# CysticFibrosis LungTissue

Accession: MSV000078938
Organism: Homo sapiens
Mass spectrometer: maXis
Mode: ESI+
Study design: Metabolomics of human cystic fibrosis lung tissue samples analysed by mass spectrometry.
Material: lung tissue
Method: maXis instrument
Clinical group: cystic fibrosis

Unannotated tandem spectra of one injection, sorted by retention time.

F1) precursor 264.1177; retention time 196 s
    80.063   8
    115.048   7
    132.078   60
    136.934   5
    141.066   8
    174.971   8
    203.054   31
    205.077   5
    245.083   12
    264.120   100

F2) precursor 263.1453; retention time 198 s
    90.053   5
    98.976   8
    130.049   5
    130.097   5
    132.077   100
    133.077   11
    134.083   5
    136.035   6
    142.949   5
    144.998   7
    164.027   5
    199.084   3
    203.055   20
    205.010   5
    206.008   6
    215.143   5
    216.119   4
    227.061   4
    227.986   4
    228.055   5
    245.075   6
    246.107   8

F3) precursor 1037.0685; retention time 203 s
    116.070   100
    117.072   7
    118.078   6
    272.180   8
    449.071   4
    664.984   7
    872.509   7
    922.003   50
    922.999   13
    923.988   11
    942.078   7

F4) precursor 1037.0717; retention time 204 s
    62.032   5
    116.070   100
    117.075   8
    864.915   5
    922.006   32
    923.017   14
    944.000   10

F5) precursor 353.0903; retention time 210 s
    125.022   6
    144.021   5
    146.020   6
    154.040   6
    161.031   6
    170.036   6
    170.990   7
    173.028   6
    191.029   6
    191.114   6
    200.048   11
    201.012   21
    219.019   9
    220.980   6
    237.021   7
    242.055   6
    255.004   6
    267.074   6
    272.059   12
    273.075   10
    275.147   6
    278.894   10
    296.754   6
    314.927   6
    336.929   6
    346.861   6
    351.073   10
    353.090   100

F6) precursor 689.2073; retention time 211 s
    129.108   3
    145.051   2
    182.035   4
    185.040   3
    229.038   2
    239.044   3
    263.061   4
    272.066   5
    347.100   7
    347.295   2
    348.104   2
    353.095   3
    365.103   4
    375.096   3
    424.006   2
    435.965   2
    453.249   2
    509.149   10
    510.148   5
    511.128   2
    527.154   9
    528.149   3
    535.047   2
    547.615   2
    585.127   2
    629.195   2
    687.182   2
    689.207   100

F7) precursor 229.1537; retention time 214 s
    100.077   7
    109.084   6
    110.074   8
    125.073   13
    127.031   14
    127.054   9
    127.090   4
    128.041   7
    132.068   10
    141.106   4
    142.088   15
    143.083   5
    145.094   6
    147.111   4
    152.057   10
    155.078   13
    157.126   6
    171.079   7
    173.096   12
    182.094   10
    185.107   5
    186.103   22
    196.057   7
    197.065   8
    204.185   6
    213.090   5
    213.125   8
    229.156   100

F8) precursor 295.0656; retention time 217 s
    116.083   8
    129.108   7
    130.079   7
    136.078   6
    137.044   14
    154.947   9
    159.029   100
    160.035   9
    179.053   14
    180.010   8
    187.033   7
    198.965   12
    199.006   9
    214.950   10
    216.978   8
    217.070   18
    232.925   6
    232.953   6
    234.991   10
    248.929   7
    252.997   10
    258.977   6
    266.867   7
    277.040   7
    278.980   7
    285.116   6
    289.162   7
    293.179   7

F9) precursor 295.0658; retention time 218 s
    116.070   6
    136.071   27
    137.077   6
    154.985   6
    159.028   100
    160.031   19
    168.988   10
    179.042   5
    192.108   6
    205.101   6
    206.995   7
    214.917   5
    216.981   6
    217.072   8
    219.129   7
    224.997   12
    228.954   5
    232.962   7
    232.994   6
    233.923   6
    234.986   5
    243.004   9
    252.990   12
    258.953   6
    274.070   6
    279.034   5
    284.103   5
    285.103   6

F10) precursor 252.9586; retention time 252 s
    127.942   6
    143.949   6
    148.013   6
    154.953   7
    172.973   10
    174.995   6
    182.071   6
    183.910   7
    186.919   6
    191.973   6
    194.910   6
    195.911   11
    198.931   46
    199.928   6
    213.931   8
    214.920   13
    214.950   7
    216.941   37
    218.906   5
    223.955   6
    230.932   11
    231.939   5
    232.930   7
    234.952   100
    235.948   9
    236.953   7
    240.929   10
    252.962   23

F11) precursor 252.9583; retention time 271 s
    112.921   8
    127.949   8
    130.933   8
    136.945   7
    159.008   7
    163.156   7
    172.973   14
    176.940   10
    180.957   8
    182.936   8
    185.901   13
    194.915   8
    194.968   8
    195.910   22
    198.931   32
    199.933   12
    200.928   9
    200.947   10
    206.997   11
    210.980   9
    213.920   12
    214.917   12
    216.941   35
    227.963   9
    234.951   100
    235.950   13
    239.952   8
    252.958   30

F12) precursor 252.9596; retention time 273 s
    131.012   6
    138.967   5
    162.974   9
    164.929   7
    164.980   6
    172.969   6
    180.920   6
    180.979   5
    182.944   6
    185.911   6
    185.931   5
    198.928   30
    199.927   6
    200.938   12
    203.907   6
    208.934   8
    213.925   6
    216.943   30
    218.950   13
    225.006   6
    228.999   8
    231.939   6
    234.951   100
    235.952   12
    236.942   9
    239.941   6
    243.018   8
    252.962   27

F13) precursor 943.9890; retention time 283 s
    135.001   9
    397.013   5
    730.808   6
    943.996   100

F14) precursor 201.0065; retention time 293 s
    99.001   11
    100.992   31
    110.012   15
    110.975   100
    113.022   10
    118.997   8
    119.019   48
    128.024   36
    128.986   90
    131.017   8
    132.026   20
    137.031   13
    138.967   10
    142.994   7
    146.997   33
    148.997   8
    155.002   17
    155.027   30
    156.959   7
    161.005   10
    163.034   7
    165.004   12
    166.959   10
    173.011   13
    174.983   8
    179.027   11
    191.024   7
    201.006   12

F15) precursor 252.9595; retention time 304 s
    93.996   8
    128.986   8
    131.022   8
    133.005   11
    134.979   10
    146.978   8
    159.015   11
    162.976   12
    163.962   10
    174.028   9
    174.969   14
    174.985   10
    180.978   14
    193.942   8
    197.813   8
    198.929   33
    205.985   8
    206.999   13
    216.942   46
    217.945   10
    219.977   10
    222.977   9
    225.009   21
    228.998   12
    234.952   100
    235.950   16
    236.948   9
    252.961   23

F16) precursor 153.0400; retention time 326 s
    59.970   8
    87.011   9
    96.016   13
    100.991   39
    102.994   8
    105.022   7
    110.014   31
    110.976   100
    111.984   6
    119.019   67
    128.022   52
    128.987   84
    129.987   11
    134.944   7
    136.011   23
    137.023   8
    137.998   8
    145.019   19
    146.996   94
    153.041   24

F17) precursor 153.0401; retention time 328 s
    96.011   6
    100.992   23
    105.020   6
    106.047   7
    110.012   17
    110.035   14
    110.976   88
    111.978   12
    114.020   8
    119.016   36
    120.004   7
    128.025   39
    128.987   100
    129.993   9
    130.025   6
    134.047   7
    134.945   5
    136.014   10
    141.967   8
    145.013   5
    146.997   67
    153.040   33

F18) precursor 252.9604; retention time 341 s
    155.915   10
    162.991   10
    163.968   8
    165.970   9
    168.022   11
    168.964   7
    170.007   7
    180.957   14
    182.939   6
    194.125   9
    198.932   35
    199.932   8
    200.948   12
    216.941   42
    217.939   11
    218.940   7
    219.073   8
    221.936   8
    223.765   7
    224.011   7
    225.012   10
    231.927   11
    232.016   7
    234.952   100
    235.951   16
    236.941   17
    250.958   7
    252.960   14

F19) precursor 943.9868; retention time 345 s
    512.278   12
    729.788   8
    767.935   8
    827.865   5
    943.996   100

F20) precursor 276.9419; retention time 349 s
    162.939   7
    180.952   17
    181.951   7
    191.934   8
    192.941   7
    198.930   19
    198.963   13
    199.934   10
    200.935   13
    212.926   11
    213.921   8
    216.903   7
    216.942   47
    217.943   8
    226.934   8
    230.929   8
    234.952   100
    235.949   11
    236.954   16
    241.934   7
    246.095   8
    246.951   7
    248.935   12
    252.963   26
    257.973   19
    258.964   13
    262.997   7
    269.925   7

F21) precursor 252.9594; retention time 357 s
    118.925   6
    146.925   7
    158.926   17
    158.993   6
    159.018   7
    163.962   19
    164.957   7
    164.977   7
    173.972   6
    174.890   6
    183.918   8
    195.915   6
    197.963   7
    198.820   7
    198.931   38
    199.925   8
    200.925   7
    212.920   8
    213.924   8
    214.916   6
    216.942   69
    218.943   18
    228.134   6
    230.933   14
    234.952   100
    235.952   8
    236.945   13
    252.963   26

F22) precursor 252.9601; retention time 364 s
    136.940   6
    140.918   8
    158.931   9
    163.899   7
    163.967   9
    176.894   6
    192.976   6
    194.909   6
    195.913   29
    198.929   36
    199.928   9
    200.941   6
    201.926   10
    208.927   10
    213.922   9
    214.920   9
    216.941   35
    217.934   8
    218.943   17
    221.933   7
    230.934   11
    232.931   9
    234.951   100
    235.952   27
    236.952   23
    248.939   12
    250.942   8
    252.960   16

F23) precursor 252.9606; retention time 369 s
    140.920   6
    154.963   10
    158.926   7
    163.969   5
    169.933   7
    172.964   5
    176.938   4
    178.941   4
    195.115   4
    195.908   4
    198.929   35
    199.932   5
    200.936   7
    207.991   5
    208.927   4
    209.924   4
    210.977   6
    213.921   9
    214.917   9
    216.941   56
    217.943   13
    218.930   4
    230.932   5
    234.952   100
    235.950   8
    236.949   14
    243.001   4
    252.962   27

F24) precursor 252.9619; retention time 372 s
    74.972   5
    143.987   5
    172.970   9
    173.981   5
    178.986   5
    183.046   5
    185.928   5
    198.928   22
    199.929   6
    201.918   5
    206.980   6
    209.938   5
    213.925   10
    214.920   6
    216.941   43
    217.934   12
    218.922   6
    228.995   5
    230.931   5
    232.935   6
    233.918   5
    234.950   100
    235.951   10
    236.949   14
    238.931   8
    239.937   9
    240.942   5
    252.960   14

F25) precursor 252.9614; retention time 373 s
    117.882   5
    130.953   4
    138.965   8
    140.002   4
    154.961   6
    155.914   5
    158.933   5
    172.965   6
    176.898   5
    180.105   4
    192.946   4
    194.906   5
    195.913   11
    197.896   4
    198.930   18
    210.956   5
    211.986   5
    216.941   44
    217.945   12
    218.950   5
    222.923   6
    225.012   4
    234.952   100
    235.950   6
    236.952   8
    242.924   4
    248.935   4
    252.960   16

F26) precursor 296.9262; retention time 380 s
    135.939   6
    153.039   6
    154.955   6
    158.032   7
    159.028   100
    160.030   10
    172.962   6
    176.901   6
    176.933   6
    184.947   6
    186.926   7
    195.927   7
    214.917   15
    216.932   6
    221.918   10
    222.950   7
    232.928   11
    239.241   11
    248.933   7
    252.894   6
    258.926   8
    267.907   6
    272.931   7
    277.901   8
    277.932   6
    278.243   6
    281.893   8
    284.901   6

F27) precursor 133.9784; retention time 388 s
    94.041   26
    97.960   41
    106.966   91
    110.035   57
    115.970   80
    117.893   41
    119.034   94
    121.996   44
    124.975   100

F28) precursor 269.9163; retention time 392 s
    132.105   14
    136.078   8
    137.046   100
    138.037   14
    155.084   10
    180.950   7
    181.945   7
    183.981   10
    192.993   6
    194.916   15
    199.941   7
    204.916   8
    212.922   12
    214.917   8
    219.927   8
    220.009   8
    221.998   11
    224.917   14
    230.932   16
    231.943   6
    234.949   7
    239.937   8
    248.943   10
    251.909   22
    257.940   8
    260.908   6

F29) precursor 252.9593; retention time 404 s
    115.974   6
    136.952   5
    163.963   14
    169.939   5
    172.975   9
    176.942   5
    180.924   7
    185.926   7
    195.920   10
    198.928   29
    200.930   11
    201.925   6
    212.920   6
    213.923   11
    214.001   6
    214.918   15
    216.942   55
    217.946   7
    218.945   9
    221.928   6
    230.937   10
    231.933   7
    232.926   6
    234.952   100
    235.951   12
    236.951   6
    238.919   6
    252.960   40

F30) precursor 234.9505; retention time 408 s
    136.952   5
    152.064   5
    152.946   6
    156.978   6
    158.930   6
    159.824   5
    160.912   7
    166.928   9
    170.960   5
    173.936   6
    174.955   5
    176.922   5
    176.940   5
    180.933   10
    184.967   6
    186.934   11
    195.924   5
    198.932   46
    200.971   5
    205.925   6
    209.955   15
    213.922   9
    216.944   31
    222.932   9
    223.947   7
    230.930   12
    231.932   6
    234.951   100

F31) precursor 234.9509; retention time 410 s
    76.105   8
    127.087   7
    140.915   14
    158.929   9
    162.038   7
    165.941   11
    166.923   11
    166.944   11
    167.011   9
    167.914   9
    168.923   11
    180.922   15
    182.936   7
    187.106   11
    194.906   9
    195.914   8
    196.946   7
    198.930   85
    199.932   10
    210.989   7
    212.923   12
    213.927   11
    214.920   22
    216.941   48
    216.978   11
    218.950   8
    232.937   7
    234.951   100

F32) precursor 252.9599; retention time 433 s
    136.949   5
    146.920   4
    164.931   4
    167.916   6
    168.004   4
    172.973   5
    176.946   4
    181.935   5
    192.982   5
    198.929   19
    211.983   4
    212.919   5
    213.925   15
    214.916   6
    216.943   23
    217.943   6
    218.923   5
    218.945   7
    230.933   5
    231.860   4
    232.925   6
    234.837   4
    234.952   100
    235.953   8
    240.934   5
    248.945   4
    250.934   6
    252.960   25

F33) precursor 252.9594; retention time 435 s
    90.973   6
    133.916   7
    145.954   5
    151.965   6
    158.124   5
    158.925   11
    162.922   6
    163.964   5
    164.918   5
    167.132   6
    185.903   6
    198.932   26
    199.934   8
    200.929   6
    214.918   8
    215.906   6
    215.935   7
    216.942   53
    218.948   9
    230.943   6
    232.926   11
    234.949   100
    235.138   6
    235.954   15
    236.948   15
    241.931   6
    243.153   6
    252.958   22

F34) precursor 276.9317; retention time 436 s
    134.942   13
    162.935   17
    167.917   7
    170.966   9
    180.948   25
    182.947   8
    195.910   11
    198.929   35
    203.893   7
    208.070   8
    208.939   9
    213.020   8
    216.943   54
    217.941   15
    218.931   9
    230.925   10
    234.953   100
    235.955   14
    236.951   26
    244.933   8
    252.960   19
    254.950   9
    257.976   15
    258.139   9
    258.956   9
    261.930   8
    270.088   8
    274.946   8

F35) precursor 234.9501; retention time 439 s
    133.978   7
    146.064   8
    158.926   24
    163.970   8
    167.916   10
    168.923   18
    174.982   7
    178.924   8
    184.947   9
    185.902   7
    185.963   8
    186.934   10
    192.970   8
    198.931   39
    199.926   12
    200.939   18
    201.947   12
    203.934   8
    208.936   8
    213.925   29
    214.913   9
    216.940   60
    217.943   11
    218.911   11
    230.932   7
    232.929   8
    232.961   11
    234.953   100

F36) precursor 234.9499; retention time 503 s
    140.915   10
    158.927   13
    166.947   10
    168.924   17
    169.932   12
    175.023   10
    178.934   21
    180.921   10
    182.935   9
    183.967   9
    185.932   10
    194.912   16
    195.916   8
    196.918   9
    198.931   73
    199.932   17
    204.954   9
    208.928   19
    213.926   11
    214.952   10
    216.941   58
    217.096   10
    218.941   14
    224.952   9
    231.022   9
    232.932   16
    232.962   11
    234.950   100

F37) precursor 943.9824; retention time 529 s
    181.800   12
    740.292   7
    754.091   8
    831.287   8
    855.310   8
    855.822   7
    882.666   7
    943.991   100

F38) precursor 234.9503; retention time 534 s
    117.854   9
    133.911   8
    134.936   10
    142.986   9
    153.945   8
    158.926   10
    167.922   9
    168.927   8
    172.978   8
    176.903   8
    180.917   15
    184.941   11
    187.915   8
    190.966   9
    192.952   9
    195.913   18
    198.930   34
    199.930   7
    200.925   12
    201.913   10
    206.942   13
    211.937   10
    212.964   14
    214.921   10
    216.938   74
    231.935   7
    232.940   10
    234.951   100

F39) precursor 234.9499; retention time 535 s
    132.905   10
    133.976   5
    146.917   9
    152.960   5
    158.929   7
    162.981   6
    180.922   7
    183.936   9
    184.966   5
    191.941   14
    192.963   9
    194.905   7
    194.934   7
    195.904   8
    197.976   6
    198.930   46
    199.930   11
    200.944   9
    203.934   7
    206.941   5
    208.922   17
    213.924   8
    214.921   10
    216.942   52
    218.937   7
    224.962   5
    231.928   7
    234.951   100

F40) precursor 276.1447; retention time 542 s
    134.939   11
    152.952   13
    158.929   23
    164.143   7
    180.946   37
    198.931   26
    198.955   18
    199.928   13
    203.932   10
    213.925   11
    216.943   49
    217.945   7
    218.944   9
    224.958   7
    228.933   8
    230.930   8
    231.934   9
    234.954   100
    235.953   20
    236.948   29
    244.899   8
    252.967   32
    254.963   7
    257.967   17
    258.967   10
    260.913   7
    262.907   8
    264.905   10

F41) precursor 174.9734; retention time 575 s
    88.954   13
    102.955   13
    106.966   11
    106.992   11
    114.951   9
    115.967   22
    116.931   16
    116.978   8
    116.999   8
    120.952   14
    124.974   20
    125.975   11
    133.980   15
    134.946   18
    134.982   13
    136.956   14
    138.955   37
    139.955   9
    142.983   26
    143.986   9
    152.957   14
    154.046   9
    156.966   100
    157.964   10
    158.957   12
    158.975   9
    163.962   17
    174.976   58

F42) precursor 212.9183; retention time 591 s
    96.997   9
    97.957   13
    106.962   26
    115.967   30
    118.936   7
    119.940   8
    120.943   10
    124.974   56
    125.980   14
    133.979   100
    134.974   13
    140.917   8
    142.984   37
    144.006   7
    145.952   14
    148.922   8
    163.964   25
    164.064   8
    172.967   22
    173.968   7
    175.941   16
    186.967   7
    188.964   11
    194.912   8
    200.939   12
    201.928   7
    209.964   8
    210.939   9

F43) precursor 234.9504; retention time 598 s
    124.969   8
    126.984   8
    133.903   7
    150.915   8
    154.959   8
    158.929   12
    162.803   10
    164.069   8
    164.923   8
    168.924   14
    173.936   8
    178.920   14
    183.908   9
    184.953   11
    185.913   8
    193.941   8
    198.930   56
    199.931   11
    199.961   8
    200.947   15
    205.925   16
    205.962   8
    209.956   8
    213.925   27
    216.943   62
    222.935   13
    232.967   14
    234.950   100

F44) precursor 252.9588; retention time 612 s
    133.909   5
    138.969   5
    145.953   6
    154.961   4
    155.923   4
    158.928   9
    169.937   6
    176.942   5
    182.941   5
    186.889   4
    195.914   4
    198.930   49
    199.927   6
    200.920   7
    200.936   11
    203.917   5
    209.927   6
    216.943   46
    218.937   6
    221.929   6
    224.252   5
    232.923   8
    234.951   100
    235.948   8
    236.952   7
    239.932   6
    250.933   6
    252.962   13

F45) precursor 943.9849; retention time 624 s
    731.605   8
    785.221   9
    943.992   100

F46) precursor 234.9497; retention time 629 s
    115.965   7
    143.918   9
    143.944   8
    146.060   18
    158.930   20
    161.927   11
    161.955   7
    167.919   10
    173.933   8
    176.938   16
    179.159   7
    180.919   8
    184.005   7
    184.964   10
    197.969   8
    198.931   56
    198.974   8
    200.938   11
    208.934   7
    213.931   13
    214.912   9
    216.941   83
    221.918   10
    222.936   11
    230.941   9
    232.748   8
    232.930   15
    234.951   100

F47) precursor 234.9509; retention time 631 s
    133.980   9
    140.918   8
    146.061   7
    152.949   6
    155.922   10
    158.930   10
    168.926   7
    173.928   10
    176.938   9
    180.914   7
    185.930   11
    187.946   8
    189.956   6
    195.918   10
    198.930   56
    199.930   16
    200.949   7
    206.967   6
    208.925   8
    216.940   38
    216.977   6
    217.941   7
    218.993   11
    222.937   6
    223.929   8
    232.925   7
    233.043   6
    234.952   100

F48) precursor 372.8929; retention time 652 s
    198.962   8
    248.946   10
    286.891   9
    291.906   8
    307.333   13
    318.866   68
    319.870   16
    320.865   15
    326.913   10
    330.378   9
    332.864   11
    334.215   9
    335.918   9
    336.873   61
    337.878   9
    338.878   10
    344.359   10
    346.870   17
    348.879   9
    352.858   11
    352.887   11
    353.895   10
    354.886   100
    355.884   17
    356.881   19
    357.883   9
    368.870   9
    372.889   19

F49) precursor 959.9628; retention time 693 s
    796.140   5
    885.304   7
    959.960   100

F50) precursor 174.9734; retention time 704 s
    88.953   13
    97.959   18
    98.960   14
    106.963   19
    106.990   15
    107.964   14
    115.968   23
    116.931   20
    118.939   7
    120.954   15
    124.973   20
    125.973   14
    127.941   15
    133.979   49
    134.944   8
    135.979   8
    136.940   18
    137.964   8
    138.954   33
    140.949   13
    142.982   12
    145.950   14
    156.965   72
    157.997   11
    158.957   12
    163.965   13
    172.972   15
    174.973   100

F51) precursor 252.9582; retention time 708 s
    129.097   5
    145.948   4
    146.911   6
    146.947   4
    158.002   4
    163.966   3
    172.972   5
    176.928   5
    178.029   5
    179.055   4
    179.950   3
    186.921   6
    198.932   34
    199.930   10
    200.947   9
    204.960   4
    212.922   5
    213.923   7
    214.919   9
    216.941   18
    218.933   6
    221.927   6
    227.956   4
    230.934   11
    231.929   6
    234.951   100
    235.946   12
    236.951   9
